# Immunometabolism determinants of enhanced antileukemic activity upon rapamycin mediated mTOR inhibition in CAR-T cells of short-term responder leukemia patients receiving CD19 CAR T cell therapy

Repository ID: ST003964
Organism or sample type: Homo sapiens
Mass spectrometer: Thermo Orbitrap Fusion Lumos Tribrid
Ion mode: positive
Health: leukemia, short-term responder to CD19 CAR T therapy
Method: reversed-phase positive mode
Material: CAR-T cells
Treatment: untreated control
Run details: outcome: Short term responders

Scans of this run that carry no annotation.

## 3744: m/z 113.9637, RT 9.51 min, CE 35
42.0337 14
62.0236 12
71.0289 100
72.9369 12
73.0466 23
80.0342 18
82.0136 7
90.9475 6
91.0571 20
100.0240 4

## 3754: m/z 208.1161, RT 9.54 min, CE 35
42.0337 5
84.9595 100
102.9700 9
104.0573 8
108.0522 4
121.0839 47
132.0522 5

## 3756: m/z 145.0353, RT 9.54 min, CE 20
62.9288 17
75.0258 3
93.0364 3
103.9553 55
104.0084 14
121.9659 100
122.0190 72
131.9615 6

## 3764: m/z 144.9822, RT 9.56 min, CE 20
62.9288 19
75.0258 3
103.9553 51
104.0084 16
121.9659 100
122.0189 85
131.9614 6
144.9819 4

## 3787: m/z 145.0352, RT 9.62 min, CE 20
62.9288 19
75.0258 4
103.9553 52
104.0084 14
121.9659 100
122.0190 74
131.9615 7

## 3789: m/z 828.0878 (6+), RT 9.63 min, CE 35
129.1021 100
773.6462 47
773.8966 81
774.1477 55
826.4310 65
828.0896 79
830.9046 98
831.4067 75
935.9728 52
936.4750 52

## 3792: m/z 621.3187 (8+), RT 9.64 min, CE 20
618.9424 44
619.0677 44
619.1927 48
619.3173 31
621.3187 33
694.6426 47
694.7857 97
694.9285 95
695.0714 100
695.2144 62

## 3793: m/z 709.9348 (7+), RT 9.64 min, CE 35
106.0496 46
129.1019 46
655.5461 51
655.7466 94
655.9477 100
656.1479 47
773.8962 52
826.6812 45
830.9042 67
831.4060 60

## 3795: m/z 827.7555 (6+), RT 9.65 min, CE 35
129.1019 100
769.6425 34
773.8962 49
774.1469 53
822.4134 36
830.9042 72
831.4063 71
935.9725 42
936.4745 46
993.5054 42

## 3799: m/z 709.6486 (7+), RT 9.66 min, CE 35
106.0497 59
129.1019 55
655.5464 100
655.7468 63
655.9478 54
773.6462 64
773.8962 70
826.4302 57
830.9038 87
831.4061 51

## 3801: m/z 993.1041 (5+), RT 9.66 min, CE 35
129.1019 100
226.1184 32
244.1290 29
989.9033 27
990.1026 31
990.2989 27
1101.5720 28
1148.3370 31
1148.5892 57
1148.8384 44

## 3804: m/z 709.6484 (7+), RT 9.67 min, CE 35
106.0496 53
129.1019 59
635.5251 45
655.7473 67
655.9476 100
656.1479 94
656.3506 41
774.1477 58
830.9045 43
831.4077 61

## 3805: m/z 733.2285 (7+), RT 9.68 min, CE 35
106.0496 87
129.1019 69
149.6141 50
655.9478 52
656.1485 40
671.3473 36
677.5506 69
778.3835 40
830.9041 90
831.4060 100

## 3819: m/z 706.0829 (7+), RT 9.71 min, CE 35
774.0168 38
774.2171 61
774.4172 39
788.0229 42
788.2238 74
788.4241 100
788.6245 66
886.3599 72
887.9612 70
888.4626 61

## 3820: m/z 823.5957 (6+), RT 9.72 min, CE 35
129.1017 41
823.5947 81
886.3602 54
887.9614 100
888.4628 80
967.2689 45
967.5190 39
985.0281 65
985.2792 57
985.5289 40

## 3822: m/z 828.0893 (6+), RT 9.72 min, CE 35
129.1019 92
773.6464 54
773.8964 60
774.1464 57
826.4305 42
828.0890 72
830.9041 100
831.4066 75
935.9725 56
936.4755 49

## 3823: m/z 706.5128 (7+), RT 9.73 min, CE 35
774.0168 60
774.2177 47
774.4179 39
788.2242 100
788.4246 88
788.6254 79
788.8260 39
886.3597 75
887.9612 69
888.4629 67

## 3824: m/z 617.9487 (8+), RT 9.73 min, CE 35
569.2554 88
657.0211 62
657.1879 72
764.0659 56
774.0164 85
774.2169 78
788.2238 91
788.4241 100
788.6250 58
887.9606 69

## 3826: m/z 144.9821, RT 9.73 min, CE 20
62.9288 19
75.0258 4
93.0364 4
103.9553 56
104.0084 12
121.9659 100
122.0189 68
131.9614 7
144.9819 3

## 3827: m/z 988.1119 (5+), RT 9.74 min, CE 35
129.1021 41
226.1187 17
244.1292 20
984.5093 17
984.9058 15
988.1120 100
1145.5939 39
1145.8455 76
1146.0950 51
1146.3461 25

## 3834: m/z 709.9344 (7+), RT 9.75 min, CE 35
106.0496 72
129.1020 48
655.5464 68
655.7468 100
655.9470 64
656.1478 59
774.1479 60
826.4312 43
830.9044 91
831.4058 59

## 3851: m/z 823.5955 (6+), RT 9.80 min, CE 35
129.1020 48
823.5955 65
886.3613 55
887.9619 100
888.4635 87
888.9646 44
916.6782 42
985.0294 51
985.2794 42
985.5293 42

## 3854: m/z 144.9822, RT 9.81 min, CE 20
62.9289 18
75.0259 4
93.0364 3
103.9554 55
104.0084 11
121.9659 100
122.0190 58
131.9615 6
144.9819 4

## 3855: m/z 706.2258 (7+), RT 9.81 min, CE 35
774.0172 51
774.2173 53
774.4187 41
788.2244 100
788.4247 87
788.6254 96
788.8264 41
886.3608 79
887.9622 74
888.4629 67

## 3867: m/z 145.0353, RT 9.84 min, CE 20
62.9289 19
75.0259 6
93.0364 5
103.9554 53
104.0085 11
121.9659 100
122.0190 65
131.9615 6

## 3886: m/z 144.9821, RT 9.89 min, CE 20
62.9289 18
75.0258 4
93.0364 4
103.9554 54
104.0084 13
121.9659 100
122.0190 65
131.9615 6
144.9819 4

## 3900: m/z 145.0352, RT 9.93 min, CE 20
62.9289 18
75.0259 4
93.0364 4
103.9554 53
104.0085 10
121.9659 100
122.0190 47
131.9615 6

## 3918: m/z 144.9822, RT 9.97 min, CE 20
62.9289 19
75.0259 6
93.0364 5
103.9554 57
104.0084 11
121.9659 100
122.0190 57
131.9615 7
144.9819 5

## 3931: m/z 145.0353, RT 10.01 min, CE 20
62.9289 17
75.0258 6
93.0364 6
103.9553 56
104.0084 11
121.9659 100
122.0190 57
131.9615 7

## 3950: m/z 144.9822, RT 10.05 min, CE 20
62.9289 17
75.0259 7
93.0364 5
103.9554 49
104.0084 8
121.9659 100
122.0190 47
131.9615 6
144.9819 4

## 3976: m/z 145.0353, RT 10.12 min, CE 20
62.9289 18
75.0259 8
93.0364 6
103.9554 55
104.0085 9
121.9660 100
122.0190 48
131.9615 6

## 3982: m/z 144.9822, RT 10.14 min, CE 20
62.9289 19
75.0259 9
93.0364 7
103.9554 56
104.0084 11
121.9659 100
122.0190 55
131.9615 6
144.9819 4

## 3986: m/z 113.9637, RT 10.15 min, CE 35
42.0337 12
58.9976 4
62.0236 8
71.0289 100
72.9369 6
73.0466 16
80.0342 21
82.0136 7
91.0572 12
100.0241 4

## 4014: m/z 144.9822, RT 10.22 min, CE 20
62.9288 18
75.0258 8
81.0141 4
93.0364 7
103.9553 51
104.0084 8
121.9659 100
122.0190 46
131.9614 6
144.9818 4

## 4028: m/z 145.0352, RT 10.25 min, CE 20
62.9289 18
75.0258 8
93.0364 6
103.9554 52
104.0084 8
121.9659 100
122.0190 40
131.9615 5

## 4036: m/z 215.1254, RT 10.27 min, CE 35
43.0177 100
55.0542 38
75.0259 64
81.0696 91
105.0697 37
109.0644 33
116.9658 31
123.0802 55
175.8749 31
215.1248 72

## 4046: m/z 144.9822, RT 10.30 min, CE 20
62.9288 20
75.0258 8
93.0363 7
103.9553 51
104.0084 9
121.9658 100
122.0189 41
131.9614 6
144.9818 3

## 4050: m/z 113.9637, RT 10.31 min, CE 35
42.0337 12
58.9976 4
62.0236 9
71.0289 100
72.9369 4
73.0466 14
80.0341 18
82.0135 7
91.0571 13
100.0241 4

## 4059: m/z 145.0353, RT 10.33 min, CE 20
62.9288 19
75.0258 11
81.0141 3
93.0364 8
103.9553 54
104.0084 10
121.9659 100
122.0190 49
131.9615 7

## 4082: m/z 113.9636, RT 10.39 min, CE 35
42.0337 10
58.9976 5
62.0236 10
71.0289 100
72.9369 4
73.0466 13
80.0342 20
82.0135 8
91.0572 11
100.0241 4

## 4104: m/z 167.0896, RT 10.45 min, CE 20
43.0177 4
84.9595 100
102.9700 8
107.0853 5
109.0645 4
121.0839 67
125.9858 3

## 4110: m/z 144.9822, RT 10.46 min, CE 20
62.9288 17
75.0258 10
81.0141 3
93.0364 8
103.9554 53
104.0085 8
121.9659 100
122.0190 41
131.9615 7
144.9819 4

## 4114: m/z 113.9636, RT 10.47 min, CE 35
42.0337 9
58.9976 5
62.0236 8
71.0289 100
72.9369 5
73.0466 14
80.0341 18
82.0136 6
91.0571 11
100.0241 5

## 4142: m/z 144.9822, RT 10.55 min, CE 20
62.9288 19
75.0258 9
81.0141 3
93.0364 7
103.9553 55
104.0084 7
121.9659 100
122.0190 37
131.9615 6
144.9819 4

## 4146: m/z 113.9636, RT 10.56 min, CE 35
40.9871 3
42.0337 9
58.9976 5
62.0236 8
71.0289 100
73.0466 13
80.0341 16
82.0136 6
91.0571 11
100.0241 4

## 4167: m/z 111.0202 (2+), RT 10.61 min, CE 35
42.0337 76
43.0177 100
55.0540 71
56.9646 39
67.5097 33
87.0039 38
88.0040 69
93.0697 35
113.9634 55
115.9638 48

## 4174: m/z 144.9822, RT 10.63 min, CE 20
62.9289 19
75.0259 6
93.0364 5
103.9554 55
104.0084 7
121.9659 100
122.0190 37
131.9615 6
144.9819 5

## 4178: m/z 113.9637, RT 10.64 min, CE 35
40.9871 3
42.0337 10
58.9976 4
62.0236 9
71.0289 100
73.0466 14
80.0342 16
82.0136 7
91.0571 10
100.0242 4

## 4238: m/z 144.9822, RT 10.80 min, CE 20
62.9289 18
75.0258 4
93.0364 3
103.9554 52
104.0084 5
121.9659 100
122.0190 25
131.9615 7
144.9819 4

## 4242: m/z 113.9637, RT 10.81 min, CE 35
40.9871 3
42.0337 10
58.9976 4
62.0236 12
71.0289 100
73.0466 15
80.0341 18
82.0135 7
91.0571 12
100.0240 5

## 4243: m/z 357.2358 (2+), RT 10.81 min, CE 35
73.0282 21
80.0542 13
89.0595 100
102.0672 15
123.0414 19
133.0857 50
177.1120 14
197.0780 15
209.0782 39
283.1149 11

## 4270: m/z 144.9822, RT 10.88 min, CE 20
62.9288 19
75.0258 3
81.0141 4
103.9553 58
104.0084 5
121.9659 100
122.0189 28
131.9614 6
144.9819 5

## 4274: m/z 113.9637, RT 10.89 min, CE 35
42.0337 10
58.9976 4
62.0236 11
71.0289 100
73.0466 11
80.0341 18
82.0135 6
91.0571 11
100.0241 4

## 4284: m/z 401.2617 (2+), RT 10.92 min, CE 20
89.0594 56
133.0855 74
149.6109 15
155.0986 16
177.1117 48
199.1247 41
221.1380 44
243.1510 19
384.2346 100
384.7364 28

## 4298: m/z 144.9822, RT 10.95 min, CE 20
62.9288 19
103.9553 53
104.0084 4
121.9659 100
122.0190 24
131.9615 6
144.9819 5

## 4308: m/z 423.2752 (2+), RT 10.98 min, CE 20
89.0595 49
133.0857 79
149.6148 18
177.1120 41
199.1250 38
221.1384 46
243.1516 23
406.2484 100
406.7499 31
414.7619 21

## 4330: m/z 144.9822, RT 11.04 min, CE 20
62.9288 19
81.0141 4
103.9553 56
104.0084 4
109.1009 11
121.9659 100
122.0190 20
131.9614 7
144.9819 5

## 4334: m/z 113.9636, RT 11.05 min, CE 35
42.0337 11
58.9976 5
62.0236 10
71.0289 100
73.0466 10
80.0342 16
82.0136 7
91.0572 11
100.0241 5

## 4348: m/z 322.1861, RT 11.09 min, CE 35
95.0850 76
106.0732 81
107.0854 89
115.0231 92
129.8484 100
179.1071 82

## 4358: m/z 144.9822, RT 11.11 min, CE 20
62.9289 19
81.0141 4
103.9553 53
104.0084 4
109.1009 6
121.9659 100
122.0190 20
131.9615 6
144.9819 5
